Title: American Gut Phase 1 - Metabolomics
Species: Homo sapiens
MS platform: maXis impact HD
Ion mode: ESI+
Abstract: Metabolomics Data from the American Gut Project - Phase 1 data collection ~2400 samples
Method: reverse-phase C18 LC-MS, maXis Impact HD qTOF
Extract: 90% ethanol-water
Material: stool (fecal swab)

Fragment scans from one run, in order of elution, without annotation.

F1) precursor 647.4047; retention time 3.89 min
215.1278 = 100
647.4031 = 41
629.3759 = 21
259.1544 = 16
303.1794 = 16
611.3649 = 14
133.0857 = 12
216.1307 = 12
347.2082 = 8
89.0601 = 7
630.3771 = 5
197.1184 = 5
177.1127 = 5
125.0959 = 4
304.1854 = 3
612.3707 = 3
241.1440 = 3
260.1594 = 3
391.2289 = 3
221.1429 = 3
613.3716 = 2
567.3392 = 2
435.2572 = 2
87.0457 = 2
189.1148 = 2
631.3731 = 2
463.2525 = 2
285.1688 = 2

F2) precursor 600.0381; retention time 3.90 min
133.0853 = 100
215.1270 = 81
89.0585 = 67
177.1129 = 39
102.0667 = 30
155.0995 = 28
199.1271 = 27
124.0815 = 26
221.1390 = 24
592.3528 = 18
210.1142 = 18
134.0888 = 12
265.1660 = 12
87.0444 = 11
173.0754 = 11
303.1817 = 11
103.0371 = 10
259.1583 = 10
223.1471 = 10
188.1073 = 9
298.1697 = 9
254.1408 = 8
567.3246 = 8
163.0323 = 8
147.0657 = 8
168.1144 = 8
131.0689 = 8
195.1015 = 8

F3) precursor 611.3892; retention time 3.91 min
133.0856 = 100
89.0590 = 68
177.1113 = 38
221.1394 = 38
199.1282 = 20
265.1663 = 19
87.0426 = 17
124.0803 = 17
102.0685 = 15
155.0989 = 15
80.0548 = 14
146.0932 = 13
303.1708 = 13
243.1582 = 12
131.0718 = 11
180.1021 = 11
178.1129 = 9
608.3268 = 9
605.7231 = 9
117.0921 = 8
607.6973 = 7
607.0192 = 7
349.1841 = 7
254.1440 = 6
353.2220 = 6
125.0971 = 6
285.8499 = 6
168.1022 = 6

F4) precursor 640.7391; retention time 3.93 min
133.0846 = 100
89.0600 = 93
221.1424 = 51
199.1248 = 38
177.1113 = 36
636.3779 = 33
634.7231 = 24
155.1004 = 22
215.1271 = 20
124.0807 = 20
175.0939 = 18
243.1510 = 18
102.0681 = 17
265.1563 = 15
131.0720 = 15
80.0551 = 14
331.1765 = 14
190.1185 = 13
635.0716 = 13
259.1565 = 12
296.1924 = 12
134.0879 = 11
144.0714 = 11
326.7314 = 11
309.1956 = 10
107.0785 = 10
222.1398 = 10
149.0892 = 10

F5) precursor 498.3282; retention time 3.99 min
199.1339 = 100
498.3223 = 22
89.0583 = 20
200.1365 = 13
133.0877 = 13
146.0924 = 9
87.0432 = 7
463.2945 = 7
177.1134 = 7
124.0813 = 6
186.1172 = 4
160.0911 = 4
161.0762 = 4
331.2121 = 4
135.1180 = 4
155.1045 = 4
243.1621 = 3
261.2016 = 3
327.2141 = 3
229.1477 = 3
283.1037 = 3
90.0675 = 3
252.1173 = 3
102.0453 = 3
153.0853 = 3
168.1049 = 3
286.1815 = 3
318.2020 = 3

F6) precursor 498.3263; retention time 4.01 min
199.1332 = 100
498.3247 = 17
200.1366 = 17
463.2965 = 14
133.0869 = 10
89.0593 = 10
115.0745 = 4
155.1024 = 4
124.0761 = 3
78.0171 = 3
406.2455 = 3
177.1131 = 3
331.2084 = 3
493.1384 = 3
234.1548 = 3
209.7832 = 3
221.1416 = 3
226.1311 = 3
196.1328 = 3
469.7742 = 3
156.1153 = 3
326.9267 = 2
107.0856 = 2
210.1186 = 2
287.1691 = 2
478.6711 = 2
146.0943 = 2
376.8974 = 2

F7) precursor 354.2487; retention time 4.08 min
143.1074 = 100
337.2236 = 11
144.1073 = 9
169.1170 = 4
232.1497 = 4
116.0685 = 4
215.1319 = 4
252.9087 = 4
319.2096 = 3
234.1177 = 3
276.1930 = 3
345.0524 = 3
132.1011 = 3
211.1437 = 3
223.0952 = 3
277.0988 = 3
119.0020 = 3
170.9610 = 3
192.0825 = 3
352.2348 = 3
130.0511 = 3
245.1503 = 3
195.1164 = 2
293.1909 = 2
294.1450 = 2
99.0788 = 2
292.1610 = 2
279.1103 = 2

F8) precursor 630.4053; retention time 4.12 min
199.1336 = 100
630.4070 = 81
177.1107 = 17
89.0597 = 14
595.3719 = 11
133.0852 = 10
200.1348 = 7
221.1372 = 6
551.3512 = 6
285.1688 = 5
340.2165 = 5
628.3891 = 4
80.0543 = 4
179.1082 = 4
265.1622 = 4
155.0992 = 4
243.1534 = 4
449.2348 = 3
596.3841 = 3
124.0806 = 3
168.1054 = 3
229.1390 = 3
507.3355 = 3
286.1767 = 3
625.1231 = 3
131.0719 = 3
87.0444 = 3
134.0896 = 3

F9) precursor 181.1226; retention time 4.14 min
181.1251 = 100
135.1164 = 17
107.0854 = 14
81.0698 = 8
107.9810 = 8
95.0874 = 7
135.0785 = 7
117.0717 = 6

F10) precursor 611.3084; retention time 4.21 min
120.0806 = 100
430.2358 = 76
210.1506 = 48
221.0911 = 38
293.1850 = 29
182.1532 = 27
150.0901 = 27
166.0858 = 27
291.1701 = 27
431.2365 = 23
329.2203 = 23
609.3292 = 21
133.0873 = 14
89.0612 = 14
275.1736 = 14
146.0591 = 13
183.1543 = 13
124.0831 = 13
591.3376 = 12
301.1563 = 12
536.2800 = 11
471.2610 = 11
528.2430 = 11
199.1266 = 10
235.8174 = 10
259.8341 = 10
608.8808 = 10
236.1092 = 10

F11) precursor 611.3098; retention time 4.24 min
221.0924 = 100
430.2346 = 100
120.0804 = 82
182.1557 = 51
210.1467 = 28
146.0592 = 25
150.0909 = 24
431.2387 = 24
608.3716 = 22
293.1857 = 22
168.1060 = 18
175.1012 = 18
177.1083 = 17
133.0833 = 17
89.0609 = 16
301.1638 = 14
183.1597 = 13
203.0906 = 11
609.3582 = 11
295.1354 = 11
402.1634 = 10
190.1224 = 10
432.2479 = 10
536.2753 = 9
87.0412 = 9
215.1289 = 9
284.2270 = 8
319.2318 = 8

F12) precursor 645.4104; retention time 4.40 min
143.1071 = 100
213.1484 = 53
177.1088 = 47
89.0582 = 40
133.0847 = 32
243.1538 = 24
199.1301 = 21
169.1190 = 21
124.0803 = 16
265.1679 = 16
345.1597 = 15
140.0717 = 15
81.0711 = 14
481.2535 = 13
441.2347 = 13
489.8119 = 13
302.1356 = 13
229.1994 = 12
361.9904 = 12
187.0979 = 12
146.0982 = 11
645.4177 = 11
346.1566 = 11
407.2241 = 11
275.1994 = 11
639.9072 = 11
642.2838 = 11
307.8506 = 10

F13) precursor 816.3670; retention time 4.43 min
429.1189 = 100
385.0937 = 96
816.3705 = 70
812.4658 = 24
430.1165 = 23
517.1746 = 19
518.1625 = 18
359.0802 = 18
341.0612 = 17
412.2469 = 16
800.3756 = 14
813.2942 = 14
799.3395 = 14
193.0494 = 13
386.0938 = 13
473.1396 = 13
715.4662 = 13
746.9900 = 13
146.0949 = 13
177.1115 = 13
814.4554 = 13
521.1362 = 12
175.0411 = 12
671.3652 = 11
269.1891 = 10
430.0619 = 10
716.4795 = 10
804.8237 = 10

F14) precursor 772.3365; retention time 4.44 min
429.1172 = 100
385.0896 = 84
772.3382 = 59
177.1108 = 28
237.0701 = 26
386.1009 = 20
768.4805 = 19
133.1040 = 18
145.1052 = 18
765.4771 = 18
328.2155 = 16
251.2919 = 14
473.1407 = 14
325.1274 = 13
756.3114 = 13
616.8532 = 13
767.4297 = 13
135.1219 = 12
159.0852 = 12
180.0815 = 12
193.0475 = 12
281.1036 = 12
615.3420 = 12
86.0944 = 12
193.1206 = 12
427.2621 = 12
431.1836 = 12
770.1481 = 12

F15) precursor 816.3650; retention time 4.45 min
429.1177 = 100
385.0915 = 100
816.3690 = 48
193.0508 = 37
133.0880 = 36
237.0716 = 29
386.1040 = 22
473.1620 = 19
799.3307 = 18
121.1019 = 17
131.0875 = 17
430.1168 = 16
359.0746 = 15
303.1665 = 13
430.0694 = 13
753.2971 = 13
189.0485 = 13
797.4139 = 13
803.3608 = 12
393.2234 = 12
386.0354 = 11
646.6548 = 11
813.4032 = 11
813.2213 = 11
635.6671 = 10
723.0737 = 10
810.7853 = 10
197.1499 = 10

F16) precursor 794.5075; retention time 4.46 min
794.5055 = 100
143.1055 = 21
133.0877 = 18
782.4824 = 12
792.4774 = 12
715.4767 = 11
791.2775 = 11
758.7888 = 9
733.4646 = 9
790.4839 = 8
678.7287 = 8
777.4893 = 8
401.2771 = 8
699.3134 = 8
752.4363 = 7
778.5182 = 7
775.4865 = 7
188.1524 = 7
591.3432 = 7
781.4279 = 7
442.0917 = 7
729.1044 = 7
791.3207 = 7
117.0785 = 7
693.2092 = 7
100.9507 = 6
537.3298 = 6
601.7032 = 6

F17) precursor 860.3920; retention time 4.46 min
429.1198 = 100
860.3939 = 81
385.0920 = 52
193.0511 = 43
473.1472 = 32
133.0841 = 29
237.0770 = 23
281.1100 = 21
359.0771 = 15
843.3589 = 15
829.4659 = 14
430.1262 = 13
453.2460 = 13
759.4873 = 13
431.1357 = 11
445.1352 = 11
857.8911 = 10
173.0816 = 10
465.2741 = 10
830.3832 = 10
284.9929 = 9
136.1100 = 9
177.1202 = 9
175.1188 = 9
577.4037 = 9
339.1294 = 8
351.0907 = 8
164.0379 = 8

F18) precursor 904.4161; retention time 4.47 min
429.1151 = 100
904.4191 = 87
385.0919 = 61
473.1458 = 47
133.0818 = 32
430.1139 = 23
359.0752 = 21
89.0599 = 21
183.1126 = 19
386.1031 = 18
803.5129 = 18
888.3787 = 17
517.1803 = 17
887.4084 = 17
193.0490 = 16
474.1431 = 14
767.3503 = 14
341.0628 = 13
561.2001 = 12
902.4512 = 12
760.4360 = 12
461.2100 = 12
507.2809 = 12
173.0797 = 11
492.8949 = 11
616.8724 = 11
863.3377 = 11
281.1044 = 10

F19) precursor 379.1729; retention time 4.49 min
379.1752 = 100
169.1236 = 31
241.1805 = 17
319.1546 = 16
321.1498 = 15
361.2880 = 14
122.1029 = 12
163.0775 = 12
175.1279 = 12
93.0687 = 11
181.1226 = 11
241.1502 = 11
313.2032 = 11
215.1048 = 9
196.1361 = 9
137.1029 = 9
168.1457 = 9
287.0203 = 9
320.1882 = 9
134.1083 = 8
213.1304 = 8
224.1992 = 8
89.0475 = 8
95.0829 = 7
168.0927 = 7
297.1573 = 7
377.2737 = 7
84.0822 = 7

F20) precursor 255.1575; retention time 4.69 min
255.1597 = 100
129.0684 = 13
239.1499 = 8
128.9389 = 7
195.1231 = 6
78.0114 = 6
95.0850 = 5
142.0887 = 5
168.9467 = 5
80.0582 = 4
136.0884 = 4
129.0963 = 4
237.1784 = 4

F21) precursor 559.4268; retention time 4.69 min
541.3946 = 100
117.0891 = 81
175.1327 = 80
557.2958 = 58
559.4248 = 45
542.4003 = 43
233.1741 = 32
291.2162 = 29
309.2332 = 23
143.1064 = 19
545.2020 = 15
155.0974 = 12
118.0877 = 12
123.0936 = 12
407.1446 = 11
435.1829 = 11
557.3534 = 11
349.2550 = 11
232.1130 = 11
277.0832 = 11
446.3849 = 11
80.0574 = 10
210.1169 = 10
268.0834 = 10
321.2616 = 10
543.4036 = 10
223.1179 = 10
321.6696 = 10

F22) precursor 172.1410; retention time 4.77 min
172.1405 = 100
149.9413 = 40
87.0434 = 18
130.1238 = 18
150.0161 = 16
126.9726 = 14

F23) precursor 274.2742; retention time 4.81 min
274.2762 = 100
171.1412 = 11
147.1177 = 6
256.1962 = 6
252.9893 = 5
149.0237 = 5
234.1446 = 5
257.2318 = 4
81.0306 = 4
139.1114 = 4
163.0777 = 4
256.2628 = 4
88.0734 = 4
134.0833 = 4
179.1480 = 4
123.1134 = 4
182.9599 = 4
194.9459 = 3

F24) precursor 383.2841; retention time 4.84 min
171.1384 = 100
365.2537 = 14
172.1418 = 12
366.2563 = 3
133.0871 = 2

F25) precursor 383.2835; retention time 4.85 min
171.1383 = 100
172.1413 = 11
365.2533 = 11
366.2560 = 3
133.0873 = 1

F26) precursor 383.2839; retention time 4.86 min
171.1384 = 100
172.1419 = 12
365.2522 = 10
366.2576 = 3
173.1424 = 2

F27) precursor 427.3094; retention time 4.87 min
171.1382 = 100
409.2809 = 14
172.1418 = 12
410.2836 = 4
133.0860 = 2
89.0596 = 2
427.3086 = 1
173.1434 = 1

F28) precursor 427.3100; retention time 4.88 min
171.1383 = 100
409.2801 = 18
172.1411 = 11
410.2823 = 4
133.0859 = 3
427.3090 = 2
89.0596 = 2
177.1128 = 1

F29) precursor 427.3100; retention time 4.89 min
171.1383 = 100
409.2788 = 15
172.1416 = 12
410.2824 = 3
427.3087 = 2
133.0854 = 2
89.0601 = 2
177.1122 = 1

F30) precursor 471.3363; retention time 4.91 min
171.1385 = 100
453.3065 = 16
172.1420 = 10
454.3098 = 5
471.3355 = 3
133.0864 = 3
89.0598 = 3
177.1119 = 2
303.2167 = 1

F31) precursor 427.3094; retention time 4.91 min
171.1382 = 100
409.2788 = 14
172.1419 = 12
410.2806 = 4
89.0586 = 3
427.3070 = 2
133.0853 = 2
177.1152 = 1

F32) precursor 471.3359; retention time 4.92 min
171.1383 = 100
453.3066 = 16
172.1415 = 11
454.3093 = 5
471.3362 = 3
89.0595 = 3
133.0858 = 3
177.1117 = 2

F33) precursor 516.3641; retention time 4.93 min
171.1383 = 100
514.3588 = 30
497.3325 = 24
172.1417 = 10
498.3352 = 6
133.0860 = 4
89.0595 = 3
177.1119 = 3
303.2163 = 2
516.3640 = 2
499.3380 = 1
221.1380 = 1

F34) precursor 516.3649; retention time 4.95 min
171.1383 = 100
514.3591 = 24
497.3329 = 19
172.1416 = 11
498.3357 = 5
89.0598 = 4
133.0862 = 4
177.1115 = 2
303.2172 = 1
516.3637 = 1

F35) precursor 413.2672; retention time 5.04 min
413.2658 = 100
171.1383 = 15
410.7650 = 3
89.0580 = 2
133.0856 = 2
411.1933 = 2
401.7498 = 2
172.1399 = 1
411.2589 = 1
411.2245 = 1
177.1145 = 1
188.0964 = 1
303.2187 = 1
95.0874 = 1
215.0636 = 1
233.0856 = 1
387.1506 = 1
392.7502 = 1
183.0411 = 1
79.0210 = 1
87.0478 = 1
229.1407 = 1
310.1878 = 1
355.2595 = 1
357.1397 = 1
357.8685 = 1
402.2538 = 1
411.1629 = 1

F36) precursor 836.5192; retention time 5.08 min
171.1383 = 100
836.5145 = 95
391.2866 = 38
133.0856 = 35
167.0901 = 24
371.2509 = 22
187.1505 = 17
820.4667 = 16
637.6426 = 15
321.1411 = 14
461.2013 = 14
829.0726 = 14
212.1580 = 14
131.0722 = 13
758.5413 = 13
208.1310 = 13
519.3427 = 13
142.0736 = 12
243.1388 = 12
178.0945 = 12
222.1161 = 12
519.2559 = 12
673.8263 = 12
121.0662 = 12
134.0895 = 12
309.2665 = 12
411.2543 = 12
504.2498 = 12

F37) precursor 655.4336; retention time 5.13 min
371.2567 = 100
389.2689 = 78
325.2537 = 55
372.2621 = 37
98.9845 = 21
353.2472 = 19
653.2721 = 15
390.2698 = 14
89.0595 = 12
343.1303 = 11
655.4260 = 11
391.2889 = 11
326.2516 = 11
133.0878 = 9
213.1655 = 9
307.2369 = 8
373.2707 = 8
335.2330 = 8
145.0988 = 8
199.1567 = 7
317.2258 = 6
221.1373 = 6
243.1350 = 6
267.1683 = 6
652.3860 = 6
147.1057 = 5
354.2484 = 5
357.1476 = 5

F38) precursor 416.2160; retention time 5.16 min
119.0854 = 100
135.0803 = 17
120.0892 = 14
391.1405 = 4
221.1559 = 3
281.1393 = 2
147.0646 = 2
161.1311 = 2
281.1770 = 2
133.0616 = 2
341.1891 = 2
409.1566 = 2
401.2249 = 2
129.0549 = 1
81.0332 = 1
373.1403 = 1
107.0851 = 1
87.0430 = 1
127.1143 = 1

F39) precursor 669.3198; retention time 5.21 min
357.1481 = 100
358.1511 = 40
666.3604 = 35
323.2622 = 32
133.0851 = 28
589.3586 = 20
359.1497 = 19
571.3584 = 19
343.1259 = 18
659.3372 = 17
379.2441 = 16
241.1880 = 15
489.3402 = 15
571.1055 = 15
134.1059 = 15
181.0761 = 15
604.1025 = 15
416.2586 = 13
305.2551 = 13
375.1710 = 12
489.2495 = 12
177.1116 = 12
371.6587 = 12
590.2998 = 12
666.9379 = 12
85.1003 = 11
235.8139 = 11
148.0916 = 11

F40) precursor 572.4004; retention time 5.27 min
185.1547 = 100
572.4034 = 34
555.3715 = 20
569.3044 = 14
570.3080 = 14
95.0489 = 9
133.0857 = 8
157.0983 = 8
253.2152 = 8
279.2350 = 8
570.2678 = 8
145.1099 = 7
173.1358 = 7
530.0836 = 7
143.0839 = 6
177.1136 = 6
569.4127 = 6
329.0504 = 6
206.1943 = 6
186.1552 = 6
199.1405 = 5
541.2238 = 5
163.0814 = 5
553.3808 = 5
569.1378 = 5
363.7078 = 5
90.0587 = 5
147.1271 = 5

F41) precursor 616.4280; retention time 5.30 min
185.1537 = 100
616.4254 = 40
413.9820 = 27
285.9508 = 26
199.1481 = 24
247.9326 = 22
455.9870 = 20
559.2715 = 19
558.0113 = 19
145.0999 = 18
245.9362 = 18
311.9477 = 18
185.9495 = 17
89.0619 = 16
289.9409 = 15
391.9761 = 14
243.9420 = 14
331.9558 = 14
269.2097 = 14
287.9469 = 14
599.4012 = 14
257.1886 = 13
133.0837 = 13
246.9225 = 13
477.9911 = 13
244.9261 = 12
393.9723 = 12
395.9614 = 11

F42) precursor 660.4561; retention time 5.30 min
185.1541 = 100
117.0936 = 47
89.0593 = 41
660.4532 = 28
175.1334 = 28
133.0853 = 27
353.1804 = 15
331.2117 = 14
144.1096 = 14
657.4277 = 14
292.2162 = 13
115.0721 = 12
367.2724 = 12
657.4838 = 12
643.4415 = 11
233.1763 = 11
253.2163 = 11
176.1369 = 11
330.2073 = 11
644.4255 = 11
335.1621 = 10
270.2129 = 10
658.4646 = 9
177.1122 = 9
658.2478 = 8
208.1291 = 8
349.1477 = 8
349.1924 = 8

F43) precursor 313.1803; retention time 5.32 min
91.0558 = 100
185.0260 = 90
171.0108 = 71
172.0104 = 51
131.0613 = 48
133.1071 = 43
293.2105 = 42
159.1239 = 36
155.0169 = 35
211.1673 = 34
173.0101 = 33
226.0440 = 32
227.0703 = 32
149.1306 = 31
85.0975 = 30
135.1170 = 30
107.0479 = 29
209.1936 = 28
280.9764 = 27
83.0483 = 26
151.1172 = 26
199.0494 = 26
215.0575 = 26
193.1197 = 24
233.1028 = 24
160.1225 = 23
177.0225 = 23
113.1336 = 22

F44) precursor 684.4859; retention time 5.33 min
323.2570 = 100
357.1503 = 84
682.4670 = 55
133.0870 = 54
684.4861 = 40
353.1806 = 28
322.2472 = 27
324.2622 = 25
335.1674 = 25
321.2455 = 24
649.4493 = 24
647.4373 = 21
295.1743 = 19
295.2271 = 17
131.0837 = 16
358.1504 = 16
269.2133 = 15
681.4670 = 14
371.1745 = 14
177.1103 = 14
89.0574 = 13
185.1538 = 13
336.1696 = 12
375.1479 = 11
418.2717 = 10
173.1353 = 10
243.1999 = 10
250.8305 = 10

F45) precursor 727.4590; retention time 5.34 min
415.2835 = 100
416.2881 = 32
357.2809 = 21
323.2587 = 18
433.2920 = 17
415.2403 = 12
321.2417 = 10
133.0862 = 8
693.4746 = 8
358.2910 = 8
324.2624 = 7
411.3355 = 7
339.2593 = 6
417.2945 = 6
722.3218 = 6
721.3171 = 5
685.2858 = 5
725.3530 = 5
703.3183 = 4
725.2651 = 4
322.2458 = 4
177.1091 = 4
340.2585 = 4
131.0876 = 4
434.2921 = 4
410.3272 = 4
666.3290 = 3
724.4523 = 3

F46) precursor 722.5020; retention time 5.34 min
357.2791 = 100
410.3236 = 54
358.2802 = 21
415.2871 = 14
411.3311 = 10
375.2873 = 9
339.2674 = 9
423.1760 = 8
405.1644 = 7
133.0832 = 7
185.1333 = 6
413.2610 = 6
699.3351 = 5
359.2895 = 5
207.1316 = 5
243.2109 = 4
147.1195 = 4
261.1889 = 4
433.2959 = 4
703.2936 = 4
699.3000 = 4
601.3580 = 4
215.1786 = 4
149.0975 = 3
135.1132 = 3
155.1077 = 3
717.3425 = 3
117.0682 = 3

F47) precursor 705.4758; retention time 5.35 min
357.2788 = 100
358.2830 = 26
355.2649 = 11
373.2743 = 9
375.2883 = 9
339.2693 = 5
359.2907 = 3
215.1778 = 3
247.1719 = 3
149.1321 = 3
275.2004 = 2
175.1490 = 2
229.1964 = 2
376.2965 = 2
235.1666 = 2
243.2159 = 2
189.1622 = 2
147.1166 = 2
163.1493 = 2
195.1380 = 2
133.0865 = 2
204.1824 = 2
321.2548 = 2
207.1382 = 2
135.1170 = 2
171.1182 = 2
203.1774 = 1
374.2781 = 1

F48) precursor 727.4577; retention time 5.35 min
415.2831 = 100
416.2860 = 24
413.2685 = 22
433.2916 = 19
357.2811 = 11
358.2833 = 11
323.2575 = 10
725.3413 = 9
724.3257 = 6
414.2685 = 5
693.4907 = 5
415.1963 = 4
339.2513 = 4
359.2768 = 3
434.2903 = 3
410.3312 = 3
119.0849 = 3
173.1315 = 3
177.1124 = 3
691.4667 = 3
721.3073 = 2
720.4841 = 2
482.8157 = 2
97.1039 = 2
133.0862 = 2
149.1311 = 2
286.1912 = 2
222.1134 = 2

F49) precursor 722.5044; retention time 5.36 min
357.2791 = 100
410.3246 = 25
358.2832 = 22
415.2852 = 17
413.2693 = 15
375.2899 = 13
405.1649 = 11
355.2697 = 7
601.3597 = 7
411.3253 = 6
423.1755 = 6
373.2711 = 6
408.3050 = 6
275.1980 = 6
330.2666 = 5
195.1355 = 5
339.2720 = 5
376.2842 = 4
135.1143 = 4
89.0593 = 4
187.1487 = 4
247.1712 = 4
414.2696 = 4
175.1495 = 4
131.0852 = 4
433.2951 = 4
359.2824 = 4
299.2043 = 4

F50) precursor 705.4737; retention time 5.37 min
357.2794 = 100
355.2646 = 43
373.2738 = 33
358.2821 = 22
375.2905 = 13
356.2643 = 12
337.2527 = 12
339.2714 = 6
195.1369 = 5
243.2106 = 4
374.2795 = 4
247.1717 = 4
221.1575 = 4
285.2228 = 4
261.1844 = 4
369.1404 = 3
340.2733 = 3
405.1605 = 3
215.1818 = 3
703.4256 = 3
147.1189 = 3
89.0587 = 3
181.1216 = 3
199.1530 = 3
163.1099 = 3
338.2547 = 3
133.1035 = 3
135.1193 = 3

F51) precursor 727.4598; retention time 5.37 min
415.2808 = 100
413.2637 = 45
414.2727 = 27
416.2856 = 20
433.2943 = 20
358.2839 = 13
323.2628 = 11
725.3337 = 11
357.2804 = 10
724.3162 = 7
413.2112 = 7
721.3090 = 7
279.2310 = 7
434.2948 = 7
693.4827 = 7
694.4784 = 7
725.4390 = 6
177.1163 = 6
703.3042 = 6
339.2500 = 5
227.2070 = 5
321.2462 = 5
359.2855 = 5
199.1494 = 5
355.2609 = 5
411.3275 = 4
665.3102 = 4
435.2329 = 4
